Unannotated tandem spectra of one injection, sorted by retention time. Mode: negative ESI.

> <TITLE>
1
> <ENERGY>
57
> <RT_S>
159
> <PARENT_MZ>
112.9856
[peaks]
- 68.996 | 1.000
- 112.985 | 0.033

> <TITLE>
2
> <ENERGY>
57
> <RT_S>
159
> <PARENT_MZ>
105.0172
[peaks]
- 58.374 | 0.689
- 62.217 | 0.886
- 70.690 | 0.753
- 88.545 | 0.873
- 88.854 | 0.961
- 98.981 | 1.000
- 100.728 | 0.952

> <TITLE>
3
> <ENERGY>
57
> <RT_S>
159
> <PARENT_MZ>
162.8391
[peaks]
- 75.887 | 0.010
- 92.996 | 0.060
- 97.086 | 0.010
- 114.957 | 0.010
- 118.993 | 0.106
- 142.992 | 0.026
- 162.839 | 1.000

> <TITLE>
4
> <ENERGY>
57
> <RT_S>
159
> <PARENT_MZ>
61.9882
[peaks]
- 61.988 | 1.000

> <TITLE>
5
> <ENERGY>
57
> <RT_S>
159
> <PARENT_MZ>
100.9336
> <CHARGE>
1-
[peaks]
- 54.926 | 0.224
- 63.075 | 0.227
- 100.934 | 1.000

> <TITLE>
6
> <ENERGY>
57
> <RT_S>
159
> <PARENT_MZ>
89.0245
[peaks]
- 66.068 | 0.081
- 89.024 | 1.000

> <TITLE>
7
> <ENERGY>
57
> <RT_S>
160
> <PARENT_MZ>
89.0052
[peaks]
- 54.930 | 0.963
- 61.029 | 0.930
- 70.904 | 0.906
- 83.999 | 1.000

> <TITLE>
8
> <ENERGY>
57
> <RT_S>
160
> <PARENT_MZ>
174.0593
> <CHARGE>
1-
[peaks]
- 87.028 | 0.126
- 99.926 | 0.428
- 115.921 | 0.131
- 174.059 | 1.000

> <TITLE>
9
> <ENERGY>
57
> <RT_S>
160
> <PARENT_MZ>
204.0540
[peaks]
- 86.011 | 0.021
- 87.007 | 0.018
- 116.929 | 0.025
- 130.017 | 0.425
- 131.013 | 0.062
- 142.925 | 0.026
- 148.027 | 0.017
- 157.981 | 0.017
- 158.012 | 1.000
- 159.009 | 0.129
- 160.028 | 0.027
- 166.833 | 0.024
- 204.053 | 0.199

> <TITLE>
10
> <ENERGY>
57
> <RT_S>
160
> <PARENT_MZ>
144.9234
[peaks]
- 60.064 | 0.082
- 80.996 | 0.354
- 83.050 | 0.098
- 99.926 | 0.238
- 115.921 | 1.000
- 117.036 | 0.186

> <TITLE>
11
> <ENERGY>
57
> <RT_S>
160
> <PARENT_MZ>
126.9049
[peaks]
- 82.946 | 0.027
- 104.924 | 0.012
- 126.905 | 1.000

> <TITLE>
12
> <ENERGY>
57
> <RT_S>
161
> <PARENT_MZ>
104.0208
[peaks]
- 60.330 | 0.897
- 86.536 | 1.000
- 93.584 | 0.958

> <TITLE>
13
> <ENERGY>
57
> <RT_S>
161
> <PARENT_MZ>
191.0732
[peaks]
- 58.959 | 0.032
- 59.014 | 0.029
- 61.010 | 0.022
- 71.014 | 0.098
- 87.925 | 0.219
- 92.996 | 0.037
- 101.041 | 0.086
- 102.949 | 0.851
- 103.920 | 0.049
- 104.996 | 0.026
- 105.936 | 0.021
- 111.009 | 0.037
- 117.036 | 0.879
- 123.946 | 0.057
- 142.992 | 0.033
- 146.939 | 0.344
- 170.987 | 0.035
- 191.073 | 1.000

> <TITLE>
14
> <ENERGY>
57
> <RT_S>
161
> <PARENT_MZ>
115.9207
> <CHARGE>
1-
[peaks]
- 59.498 | 0.024
- 87.436 | 0.020
- 99.926 | 0.761
- 101.582 | 0.023
- 115.921 | 1.000

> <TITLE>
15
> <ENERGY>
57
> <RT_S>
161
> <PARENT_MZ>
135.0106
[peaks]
- 60.761 | 0.340
- 60.765 | 0.362
- 61.832 | 0.407
- 80.965 | 1.000
- 109.549 | 0.397
- 114.278 | 0.371
- 127.450 | 0.363
- 131.815 | 0.371

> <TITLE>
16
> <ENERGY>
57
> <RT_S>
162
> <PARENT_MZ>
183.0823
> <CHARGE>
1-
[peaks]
- 136.071 | 0.021
- 139.066 | 0.014
- 139.092 | 0.921
- 139.124 | 0.017
- 140.095 | 0.013
- 183.082 | 1.000

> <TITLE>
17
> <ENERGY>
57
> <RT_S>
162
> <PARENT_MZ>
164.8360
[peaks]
- 54.488 | 0.024
- 100.284 | 0.028
- 121.029 | 0.041
- 164.836 | 1.000

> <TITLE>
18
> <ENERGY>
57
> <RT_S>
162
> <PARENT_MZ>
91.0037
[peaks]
- 51.675 | 1.000

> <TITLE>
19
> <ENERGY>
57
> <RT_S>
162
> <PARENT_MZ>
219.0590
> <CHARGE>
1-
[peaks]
- 66.941 | 0.094
- 104.995 | 0.122
- 125.861 | 0.106
- 178.995 | 0.137
- 183.082 | 1.000

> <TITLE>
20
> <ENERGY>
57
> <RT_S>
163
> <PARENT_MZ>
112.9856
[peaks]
- 68.996 | 1.000
- 112.985 | 0.043

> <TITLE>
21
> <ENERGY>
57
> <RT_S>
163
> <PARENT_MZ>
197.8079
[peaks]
- 160.842 | 0.394
- 162.839 | 1.000
- 163.125 | 0.011
- 197.808 | 0.837

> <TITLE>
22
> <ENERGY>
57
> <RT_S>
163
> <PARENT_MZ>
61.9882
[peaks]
- 61.988 | 1.000

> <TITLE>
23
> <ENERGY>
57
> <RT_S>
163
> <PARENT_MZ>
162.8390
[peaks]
- 63.967 | 0.009
- 92.996 | 0.051
- 118.993 | 0.089
- 142.992 | 0.030
- 162.839 | 1.000

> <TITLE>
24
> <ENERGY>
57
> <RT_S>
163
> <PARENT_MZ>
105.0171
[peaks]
- 54.293 | 0.733
- 70.775 | 0.669
- 105.019 | 1.000

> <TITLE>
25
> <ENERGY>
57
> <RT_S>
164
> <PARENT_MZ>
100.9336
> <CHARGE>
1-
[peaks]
- 58.495 | 0.165
- 58.498 | 0.188
- 61.609 | 0.172
- 100.934 | 1.000

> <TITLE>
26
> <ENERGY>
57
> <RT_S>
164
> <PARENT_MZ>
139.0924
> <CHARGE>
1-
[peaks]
- 138.860 | 0.351
- 139.092 | 1.000

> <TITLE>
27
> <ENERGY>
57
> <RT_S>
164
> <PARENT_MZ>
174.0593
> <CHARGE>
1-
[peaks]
- 50.068 | 0.125
- 99.926 | 0.463
- 115.921 | 0.208
- 141.830 | 0.155
- 174.059 | 1.000

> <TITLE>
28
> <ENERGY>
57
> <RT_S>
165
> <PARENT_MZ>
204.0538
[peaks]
- 86.010 | 0.058
- 87.006 | 0.033
- 130.017 | 0.484
- 131.014 | 0.077
- 141.082 | 0.025
- 142.925 | 0.034
- 148.028 | 0.042
- 157.105 | 0.025
- 158.012 | 1.000
- 159.009 | 0.160
- 160.027 | 0.042
- 204.054 | 0.550

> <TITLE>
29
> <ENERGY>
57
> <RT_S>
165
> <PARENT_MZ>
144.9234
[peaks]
- 53.934 | 0.084
- 80.996 | 0.282
- 99.925 | 0.098
- 104.996 | 0.176
- 115.921 | 1.000
- 117.036 | 0.383

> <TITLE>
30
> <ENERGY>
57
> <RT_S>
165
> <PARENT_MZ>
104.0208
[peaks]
- 63.253 | 0.963
- 68.077 | 1.000
- 69.536 | 0.868

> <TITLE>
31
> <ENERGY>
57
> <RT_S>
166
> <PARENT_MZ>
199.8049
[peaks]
- 58.977 | 0.083
- 154.068 | 0.050
- 162.839 | 0.879
- 164.836 | 0.768
- 199.805 | 1.000

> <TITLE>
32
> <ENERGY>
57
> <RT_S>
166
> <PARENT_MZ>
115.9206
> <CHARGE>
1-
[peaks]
- 54.296 | 0.024
- 55.941 | 0.023
- 65.405 | 0.026
- 93.588 | 0.031
- 99.926 | 0.967
- 107.278 | 0.028
- 115.921 | 1.000

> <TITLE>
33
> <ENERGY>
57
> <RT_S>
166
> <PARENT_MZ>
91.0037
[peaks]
- 63.561 | 0.822
- 65.173 | 1.000
- 71.493 | 0.898
- 87.166 | 0.905

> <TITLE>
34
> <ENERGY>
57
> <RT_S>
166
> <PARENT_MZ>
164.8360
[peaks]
- 108.991 | 0.031
- 116.995 | 0.025
- 121.029 | 0.051
- 164.836 | 1.000

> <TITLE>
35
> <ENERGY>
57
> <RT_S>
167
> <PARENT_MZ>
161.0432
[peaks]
- 59.014 | 0.038
- 80.950 | 0.026
- 81.993 | 0.025
- 99.926 | 0.216
- 116.928 | 1.000
- 117.928 | 0.036
- 120.991 | 0.029
- 129.941 | 0.032
- 142.925 | 0.153
- 161.044 | 0.084

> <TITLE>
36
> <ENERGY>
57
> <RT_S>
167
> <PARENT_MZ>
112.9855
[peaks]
- 68.996 | 1.000
- 112.985 | 0.039

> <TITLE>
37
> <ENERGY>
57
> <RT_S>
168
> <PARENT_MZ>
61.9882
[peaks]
- 61.988 | 1.000

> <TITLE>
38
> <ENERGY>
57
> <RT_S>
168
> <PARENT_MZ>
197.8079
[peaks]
- 130.051 | 0.012
- 160.842 | 0.360
- 162.839 | 1.000
- 162.879 | 0.011
- 197.808 | 0.603

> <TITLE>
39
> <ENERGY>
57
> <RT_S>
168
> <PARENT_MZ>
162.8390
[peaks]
- 83.994 | 0.009
- 90.887 | 0.009
- 92.996 | 0.057
- 118.926 | 0.021
- 118.993 | 0.110
- 142.992 | 0.032
- 162.839 | 1.000

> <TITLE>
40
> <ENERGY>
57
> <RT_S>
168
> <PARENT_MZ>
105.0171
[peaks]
- 65.658 | 1.000
- 77.538 | 0.901
- 92.627 | 0.991

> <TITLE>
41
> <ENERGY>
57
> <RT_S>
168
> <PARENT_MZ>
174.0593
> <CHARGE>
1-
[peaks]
- 50.066 | 0.223
- 60.888 | 0.252
- 99.926 | 0.863
- 148.996 | 0.236
- 163.797 | 0.269
- 174.059 | 1.000

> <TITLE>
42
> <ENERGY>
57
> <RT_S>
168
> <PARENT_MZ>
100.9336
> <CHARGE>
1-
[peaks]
- 99.926 | 1.000
- 100.926 | 0.054
- 100.934 | 0.106
- 100.946 | 0.038

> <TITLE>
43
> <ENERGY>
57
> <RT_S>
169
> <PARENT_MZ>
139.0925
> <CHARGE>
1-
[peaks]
- 52.470 | 0.136
- 57.456 | 0.152
- 57.498 | 0.141
- 61.474 | 0.141
- 66.638 | 0.169
- 78.103 | 0.167
- 139.093 | 1.000

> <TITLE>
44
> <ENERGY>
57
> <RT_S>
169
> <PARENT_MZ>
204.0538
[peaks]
- 58.940 | 0.024
- 77.994 | 0.017
- 86.010 | 0.049
- 87.006 | 0.028
- 99.926 | 0.024
- 116.101 | 0.016
- 130.017 | 0.441
- 131.013 | 0.068
- 142.925 | 0.031
- 158.012 | 1.000
- 159.009 | 0.170
- 166.833 | 0.038
- 204.054 | 0.466

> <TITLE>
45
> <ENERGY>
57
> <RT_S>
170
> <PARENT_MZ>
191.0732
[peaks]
- 58.959 | 0.014
- 59.014 | 0.027
- 61.010 | 0.027
- 71.014 | 0.085
- 87.925 | 0.064
- 89.024 | 0.012
- 92.995 | 0.018
- 101.042 | 0.081
- 102.949 | 0.260
- 103.920 | 0.015
- 115.920 | 0.012
- 117.012 | 0.012
- 117.036 | 0.838
- 123.946 | 0.012
- 142.992 | 0.010
- 146.938 | 0.092
- 173.063 | 0.012
- 191.073 | 1.000

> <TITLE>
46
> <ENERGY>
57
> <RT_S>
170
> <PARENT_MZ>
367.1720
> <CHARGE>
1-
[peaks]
- 56.032 | 0.064
- 139.092 | 0.115
- 183.082 | 1.000
- 224.179 | 0.069
- 226.183 | 0.061
- 247.837 | 0.061
- 306.980 | 0.067

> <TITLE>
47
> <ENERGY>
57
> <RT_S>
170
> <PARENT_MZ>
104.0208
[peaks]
- 74.605 | 1.000
- 76.227 | 0.792

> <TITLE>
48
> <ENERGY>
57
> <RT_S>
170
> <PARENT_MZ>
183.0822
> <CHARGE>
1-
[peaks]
- 55.943 | 0.011
- 56.014 | 0.012
- 126.061 | 0.015
- 136.071 | 0.017
- 139.092 | 1.000
- 139.119 | 0.016
- 183.082 | 0.969

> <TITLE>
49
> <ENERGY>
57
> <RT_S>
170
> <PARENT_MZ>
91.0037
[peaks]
- 52.714 | 0.801
- 54.021 | 0.980
- 62.677 | 1.000

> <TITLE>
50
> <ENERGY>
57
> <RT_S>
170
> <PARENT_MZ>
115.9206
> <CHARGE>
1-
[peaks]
- 73.440 | 0.025
- 99.926 | 0.866
- 115.921 | 1.000

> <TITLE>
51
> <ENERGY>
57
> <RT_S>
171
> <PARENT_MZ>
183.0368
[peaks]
- 136.071 | 0.013
- 139.060 | 0.019
- 139.092 | 1.000
- 139.119 | 0.012
- 183.034 | 0.012

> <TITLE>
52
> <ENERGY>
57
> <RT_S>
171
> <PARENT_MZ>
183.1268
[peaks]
- 136.071 | 0.016
- 139.057 | 0.010
- 139.066 | 0.012
- 139.092 | 1.000
- 139.124 | 0.014
- 183.129 | 0.013

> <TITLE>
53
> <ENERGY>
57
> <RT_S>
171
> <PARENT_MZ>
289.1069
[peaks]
- 105.871 | 0.089
- 139.092 | 0.193
- 179.174 | 0.096
- 183.082 | 1.000
- 249.856 | 0.088

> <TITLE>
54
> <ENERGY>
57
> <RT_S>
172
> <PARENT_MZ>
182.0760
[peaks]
- 108.046 | 0.016
- 126.061 | 0.012
- 136.071 | 0.025
- 138.056 | 0.021
- 138.086 | 0.224
- 139.060 | 0.019
- 139.092 | 1.000
- 139.119 | 0.014
- 182.076 | 0.209

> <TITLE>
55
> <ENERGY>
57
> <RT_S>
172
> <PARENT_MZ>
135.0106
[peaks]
- 62.139 | 0.231
- 80.965 | 1.000
- 82.363 | 0.258
- 89.329 | 0.248
- 118.450 | 0.351
- 122.302 | 0.257

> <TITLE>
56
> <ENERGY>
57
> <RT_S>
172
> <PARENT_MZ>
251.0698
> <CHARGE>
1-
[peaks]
- 103.107 | 0.033
- 116.995 | 0.060
- 139.093 | 0.223
- 183.082 | 1.000
- 211.000 | 0.047

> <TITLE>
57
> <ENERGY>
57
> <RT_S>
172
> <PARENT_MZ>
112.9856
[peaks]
- 68.996 | 1.000
- 112.986 | 0.032

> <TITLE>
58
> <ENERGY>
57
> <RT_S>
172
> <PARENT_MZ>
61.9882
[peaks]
- 61.988 | 1.000

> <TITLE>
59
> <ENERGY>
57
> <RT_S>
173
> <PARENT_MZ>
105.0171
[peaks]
- 65.627 | 0.911
- 68.923 | 1.000
- 90.902 | 0.976

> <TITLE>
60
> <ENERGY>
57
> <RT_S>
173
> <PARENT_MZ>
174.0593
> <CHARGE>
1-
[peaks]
- 52.987 | 0.172
- 76.977 | 0.181
- 99.926 | 0.926
- 115.921 | 0.421
- 128.036 | 0.274
- 174.060 | 1.000

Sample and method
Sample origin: Homo sapiens; Rickettsia parkeri
Mass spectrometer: Thermo Q Exactive HF hybrid Orbitrap
Study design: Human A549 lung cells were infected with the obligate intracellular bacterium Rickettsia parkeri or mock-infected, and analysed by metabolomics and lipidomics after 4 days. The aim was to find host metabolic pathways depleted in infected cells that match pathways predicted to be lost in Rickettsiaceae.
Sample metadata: strain: A549; material: A549 cells; time: 4 days; treatment: Rickettsia parkeri infection; genotype: Rickettsia parkeri & human
Data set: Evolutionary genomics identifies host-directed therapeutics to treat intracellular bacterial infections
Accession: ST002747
